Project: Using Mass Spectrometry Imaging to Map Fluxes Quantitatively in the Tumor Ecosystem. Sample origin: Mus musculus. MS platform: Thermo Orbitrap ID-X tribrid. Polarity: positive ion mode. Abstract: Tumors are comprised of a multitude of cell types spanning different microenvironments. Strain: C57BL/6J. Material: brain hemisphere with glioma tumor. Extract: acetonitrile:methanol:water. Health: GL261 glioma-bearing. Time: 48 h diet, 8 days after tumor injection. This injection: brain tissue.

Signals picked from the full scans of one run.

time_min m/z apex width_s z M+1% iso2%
11.45 70.065 3.6e3 8 - - -
11.45 91.054 3.5e3 53 - - -
11.45 656.776 3.1e3 148 - - -
11.45 106.052 3.0e3 72 - - -
11.45 471.885 2.8e3 106 - - -
11.45 219.109 2.6e3 12 - - -
11.45 195.088 2.6e3 64 - - -
11.45 277.128 2.2e3 19 - - -
11.49 116.071 1.0e4 14 - - -
11.49 178.975 9.8e3 19 - - -
11.49 72.081 6.8e3 21 - - -
11.49 103.075 6.7e3 21 - - -
11.49 176.116 6.2e3 14 - - -
11.49 100.076 5.6e3 16 - - -
11.49 75.100 4.2e3 12 - - -
11.49 476.840 4.2e3 51 - - -
11.49 126.055 4.1e3 41 - - -
11.49 152.082 3.6e3 19 - - -
11.49 125.107 3.6e3 39 - - -
11.49 154.123 3.5e3 68 - - -
11.49 284.197 3.5e3 78 - - -
11.49 175.113 3.4e3 12 - - -
11.49 244.191 2.6e3 16 - - -
11.49 198.149 2.3e3 53 - - -
11.52 131.118 6.8e3 25 - - -
11.52 89.060 6.6e3 23 - - -
11.52 132.102 6.5e3 23 - - -
11.52 792.747 6.1e3 37 - - -
11.52 157.028 5.1e3 39 - - -
11.52 163.133 5.1e3 27 - - -
11.52 152.057 3.6e3 29 - - -
11.52 105.055 2.8e3 35 - - -
11.55 236.934 5.4e3 12 - - -
11.55 162.009 4.8e3 31 - - -
11.55 84.044 3.9e3 14 - - -
11.55 125.071 3.8e3 16 - - -
11.55 239.149 2.6e3 86 - - -
11.55 97.065 2.4e3 94 - - -
11.58 189.135 1.0e4 12 - - -
11.58 86.060 6.2e3 51 - - -
11.58 151.061 4.0e3 20 - - -
11.58 101.071 2.8e3 49 - - -
11.58 365.207 2.5e3 21 - - -
11.62 111.092 5.9e3 21 - - -
11.62 140.082 2.4e3 84 - - -
11.65 139.123 1.2e4 33 - - -
11.65 95.060 4.7e3 10 - - -
11.65 126.055 4.1e3 21 - - -
11.65 109.076 3.9e3 98 - - -
11.65 120.081 2.6e3 18 - - -
11.68 104.037 8.2e3 41 - - -
11.68 90.055 4.0e3 21 - - -
11.68 116.002 3.3e3 12 - - -
11.68 154.086 3.1e3 20 - - -
11.68 375.921 2.7e3 61 - - -
11.68 432.847 2.5e3 14 - - -
11.71 74.096 3.7e4 25 - - -
11.71 162.009 4.5e3 20 - - -
11.71 160.075 3.8e3 12 - - -
11.71 145.985 3.4e3 14 - - -
11.71 232.929 2.4e3 86 - - -
11.71 290.269 2.2e3 88 - - -
11.75 352.928 3.6e4 107 - - -
11.75 79.041 1.5e4 29 - - -
11.75 80.049 1.1e4 23 - - -
11.75 236.934 8.1e3 10 - - -
11.75 374.909 5.3e3 53 - - -
11.75 86.096 3.7e3 12 - - -
11.75 552.831 2.3e3 25 - - -
11.75 280.993 2.2e3 14 - - -
11.78 81.045 3.9e4 33 - - -
11.78 105.045 7.8e3 20 - - -
11.78 191.091 5.6e3 25 - - -
11.78 99.055 5.0e3 22 - - -
11.78 222.029 3.7e3 168 - - -
11.78 97.991 3.6e3 16 - - -
11.78 96.044 3.4e3 25 - - -
11.81 121.086 8.1e3 12 - - -
11.81 114.091 7.2e3 43 - - -
11.81 100.076 6.1e3 18 - - -
11.81 113.107 5.5e3 10 - - -
11.81 148.060 3.8e3 33 - - -
11.81 84.044 3.3e3 12 - - -
11.81 151.096 3.1e3 49 - - -
11.81 194.117 3.1e3 88 - - -
11.81 128.082 3.0e3 90 - - -
11.84 72.081 6.1e3 14 - - -
11.84 103.075 5.7e3 37 - - -
11.84 123.080 4.0e3 16 - - -
11.84 101.071 3.2e3 10 - - -
11.84 189.123 2.3e3 10 - - -
11.88 122.095 1.6e4 22 - - -
11.88 236.934 6.8e3 68 - - -
11.88 194.082 6.1e3 92 - - -
11.88 104.107 3.2e3 27 - - -
11.88 214.087 2.8e3 100 - - -
11.88 180.044 2.2e3 51 - - -
11.91 160.076 8.2e3 12 - - -
11.91 132.077 3.1e3 14 - - -
11.91 106.052 2.3e3 22 - - -
11.94 112.050 8.8e3 12 - - -
11.94 93.040 4.9e3 18 - - -
11.94 163.133 4.1e3 23 - - -
11.94 151.061 3.8e3 35 - - -
11.94 114.055 3.1e3 14 - - -
11.94 139.087 2.4e3 29 - - -
11.97 157.028 8.6e3 14 - - -
11.97 88.076 5.9e3 22 - - -
11.97 75.100 5.0e3 16 - - -
11.97 116.071 4.6e3 14 - - -
11.97 145.985 3.6e3 16 - - -
11.97 148.060 2.9e3 35 - - -
11.97 553.846 2.5e3 84 - - -
12.01 132.102 5.8e3 14 - - -
12.01 111.092 5.0e3 23 - - -
12.01 184.073 4.6e3 25 - - -
12.01 126.055 4.1e3 23 - - -
12.01 99.055 4.0e3 22 - - -
12.01 125.071 3.2e3 33 - - -
12.01 258.145 2.3e3 21 - - -
12.04 79.042 3.5e4 12 - - -
12.04 91.054 3.0e3 23 - - -
12.04 74.060 2.7e3 27 - - -
12.07 139.018 7.3e3 35 - - -
12.07 86.096 5.3e3 16 - - -
12.07 123.080 5.2e3 35 - - -
12.07 93.045 3.9e3 12 - - -
12.07 123.040 2.8e3 86 - - -
12.07 204.088 2.7e3 23 - - -
12.10 80.049 1.2e4 31 - - -
12.10 112.051 1.0e4 14 - - -
12.10 158.154 7.7e3 49 - - -
12.10 88.076 6.6e3 14 - - -
12.10 72.081 6.6e3 18 - - -
12.10 100.076 5.9e3 20 - - -
12.10 89.060 5.5e3 18 - - -
12.10 173.081 4.7e3 49 - - -
12.10 412.864 4.3e3 121 - - -
12.10 144.065 4.2e3 20 - - -
12.10 111.055 4.1e3 23 - - -
12.10 155.070 3.9e3 22 - - -
12.10 390.891 3.1e3 90 - - -
12.10 101.071 3.1e3 22 - - -
12.10 365.207 2.8e3 72 - - -
12.10 132.077 2.8e3 14 - - -
12.10 107.070 2.3e3 23 - - -
12.14 121.086 1.0e4 45 - - -
12.14 123.100 5.0e3 29 - - -
12.14 100.112 4.1e3 20 - - -
12.14 145.985 4.0e3 25 - - -
12.14 102.055 3.4e3 20 - - -
12.14 84.044 3.1e3 14 - - -
12.17 116.002 5.5e3 20 - - -
12.17 105.055 4.6e3 20 - - -
12.17 110.060 3.6e3 25 - - -
12.17 118.086 3.6e3 29 - - -
12.20 173.477 1.2e4 20 - - -
12.20 105.045 7.6e3 55 - - -
12.20 86.096 5.5e3 8 - - -
12.20 393.920 4.1e3 80 - - -
12.20 103.131 2.3e3 59 - - -
12.24 123.964 9.2e3 37 - - -
12.24 116.071 6.5e3 10 - - -
12.24 89.060 6.4e3 8 - - -
12.24 113.071 4.2e3 25 - - -
12.24 110.071 3.3e3 27 - - -
12.24 112.076 2.7e3 72 - - -
12.24 317.015 2.4e3 111 - - -
12.24 290.269 2.3e3 43 - - -
12.27 72.081 6.6e3 25 - - -
12.27 93.040 5.5e3 27 - - -
12.27 163.133 4.0e3 14 - - -
12.27 154.086 3.8e3 33 - - -
12.27 147.113 3.8e3 31 - - -
12.27 198.124 2.8e3 72 - - -
12.30 202.924 4.7e3 43 - - -
12.30 98.060 2.9e3 170 - - -
12.33 177.975 1.1e4 16 - - -
12.33 112.051 9.3e3 12 - - -
12.33 214.927 5.6e3 96 - - -
12.33 134.012 3.7e3 57 - - -
12.33 238.935 2.5e3 102 - - -
12.37 138.091 1.6e4 27 - - -
12.37 236.950 8.8e3 78 - - -
12.37 132.102 8.3e3 31 - - -
12.37 86.060 6.0e3 25 - - -
12.37 99.055 5.4e3 16 - - -
12.37 116.002 5.3e3 10 - - -
12.37 188.070 5.2e3 37 - - -
12.37 103.075 4.5e3 10 - - -
12.37 184.073 4.5e3 47 - - -
12.37 113.071 4.2e3 8 - - -
12.37 222.149 3.6e3 111 - - -
12.37 195.088 3.6e3 82 - - -
12.37 90.055 2.8e3 14 - - -
12.37 196.080 2.8e3 74 - - -
12.37 215.094 2.8e3 29 - - -
12.37 164.067 2.7e3 90 - - -
12.37 138.066 2.6e3 12 - - -
12.37 454.870 2.4e3 18 - - -
